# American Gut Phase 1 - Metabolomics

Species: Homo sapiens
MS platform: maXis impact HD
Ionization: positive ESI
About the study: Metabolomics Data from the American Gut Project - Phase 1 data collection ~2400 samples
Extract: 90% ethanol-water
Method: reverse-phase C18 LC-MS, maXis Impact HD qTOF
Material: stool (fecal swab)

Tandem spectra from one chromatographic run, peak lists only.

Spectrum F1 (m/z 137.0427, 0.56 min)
(137.045,100)
(113.038,17)
(119.034,7)
(124.039,7)
(91.052,6)
(121.064,5)

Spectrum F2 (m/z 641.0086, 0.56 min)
(602.024,100)
(149.112,86)
(637.959,72)
(518.034,66)
(243.048,54)
(374.948,54)
(513.745,54)
(543.516,54)
(289.162,50)
(389.076,50)
(478.091,50)
(186.013,48)
(415.466,48)
(441.065,48)
(225.104,46)
(503.864,46)
(381.018,44)
(486.065,44)
(510.715,44)
(601.920,44)
(247.104,42)
(437.969,42)
(622.029,42)
(627.089,40)
(309.064,38)
(484.733,38)
(617.970,38)
(630.963,34)
(536.995,32)

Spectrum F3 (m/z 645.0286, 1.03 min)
(641.012,100)
(210.930,53)
(558.030,53)
(641.486,53)
(642.006,51)
(484.216,47)
(526.923,47)
(539.936,46)
(318.967,44)
(463.123,40)
(532.872,40)
(387.042,37)
(527.895,37)
(602.019,37)
(621.032,37)
(250.877,33)
(620.006,33)
(638.984,33)
(519.014,30)
(406.786,28)
(424.975,28)

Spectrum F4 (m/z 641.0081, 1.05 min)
(641.010,100)
(602.025,58)
(334.942,41)
(603.026,27)
(387.879,21)
(476.141,20)
(376.939,19)
(193.099,19)
(433.975,19)
(301.109,18)
(372.456,18)
(311.946,17)
(335.185,17)
(375.809,16)
(426.012,16)
(518.006,16)
(328.853,16)
(507.114,16)
(536.777,16)
(549.800,16)
(578.677,16)
(574.693,14)
(562.763,13)
(592.758,13)
(431.995,12)
(484.940,12)
(573.925,12)

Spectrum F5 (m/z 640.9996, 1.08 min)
(641.005,100)
(602.028,72)
(603.033,62)
(388.961,55)
(582.008,47)
(140.010,42)
(330.107,39)
(541.230,37)
(333.107,36)
(336.998,36)
(268.918,34)
(609.542,34)
(223.047,32)
(296.054,32)
(448.975,30)
(639.182,30)
(233.005,29)
(282.027,29)
(329.958,29)
(404.846,29)
(455.993,29)
(419.975,28)
(447.899,28)
(447.935,28)
(562.019,28)
(98.953,24)
(540.004,24)
(289.938,22)
(404.922,22)
(442.105,22)
(349.971,21)

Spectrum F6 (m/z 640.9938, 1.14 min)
(602.021,100)
(510.075,92)
(582.037,87)
(246.938,74)
(434.972,69)
(486.863,64)
(355.141,59)
(524.359,59)
(212.916,56)
(228.965,56)
(457.990,56)
(558.984,56)
(297.143,54)
(597.176,54)
(431.000,51)
(566.896,51)
(514.392,49)
(372.884,46)
(393.972,46)
(417.954,44)
(619.960,44)
(546.100,41)

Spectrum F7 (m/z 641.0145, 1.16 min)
(457.989,100)
(359.048,86)
(602.021,76)
(518.003,59)
(585.634,54)
(288.057,51)
(416.501,44)
(441.339,44)
(421.793,42)
(521.467,39)
(572.812,39)
(499.480,37)
(603.034,37)
(391.035,36)
(570.428,36)
(578.366,36)
(608.912,36)
(330.027,32)
(386.222,32)
(392.853,32)
(572.924,32)
(393.969,30)
(555.835,30)
(493.016,29)
(214.002,27)
(598.974,27)
(601.862,27)
(602.993,27)

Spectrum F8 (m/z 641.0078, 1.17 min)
(641.001,100)
(602.021,69)
(631.203,36)
(147.940,34)
(474.580,29)
(455.054,27)
(636.695,26)
(478.128,25)
(246.985,22)
(327.834,22)
(537.708,22)
(331.956,21)
(484.777,21)
(210.874,20)
(282.906,20)
(502.735,20)
(622.022,20)
(428.192,19)
(451.990,18)
(462.808,18)
(597.225,17)
(387.188,15)
(415.982,15)
(444.116,15)

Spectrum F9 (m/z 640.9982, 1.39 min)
(602.032,100)
(640.995,60)
(619.606,52)
(265.011,44)
(268.946,42)
(352.969,42)
(328.836,40)
(508.744,38)
(107.082,36)
(428.006,33)
(418.968,31)
(228.915,28)
(239.884,28)
(517.986,28)
(472.784,27)
(602.377,26)
(639.022,26)
(415.974,25)
(491.829,25)
(437.014,24)
(494.812,24)
(532.028,24)
(464.045,22)
(434.042,20)
(582.029,20)

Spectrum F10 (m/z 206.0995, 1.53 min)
(188.069,100)
(146.058,12)
(189.069,10)
(118.066,7)
(170.055,6)
(145.082,5)
(181.952,5)
(143.085,5)
(144.081,4)
(163.942,4)
(107.990,4)
(190.072,4)
(189.985,3)
(190.871,3)

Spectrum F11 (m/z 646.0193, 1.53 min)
(644.010,100)
(646.011,13)
(643.871,6)
(502.900,4)
(643.917,4)
(465.167,4)
(606.025,4)
(213.019,3)
(643.436,3)
(481.138,3)
(489.502,3)
(603.031,3)

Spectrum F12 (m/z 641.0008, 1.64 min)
(602.031,100)
(640.996,80)
(614.967,38)
(415.035,30)
(274.937,27)
(345.978,27)
(474.032,26)
(456.059,25)
(597.381,25)
(637.700,25)
(483.198,23)
(548.091,23)
(639.432,23)
(354.977,21)
(359.034,21)
(437.990,20)
(507.783,20)
(597.971,20)
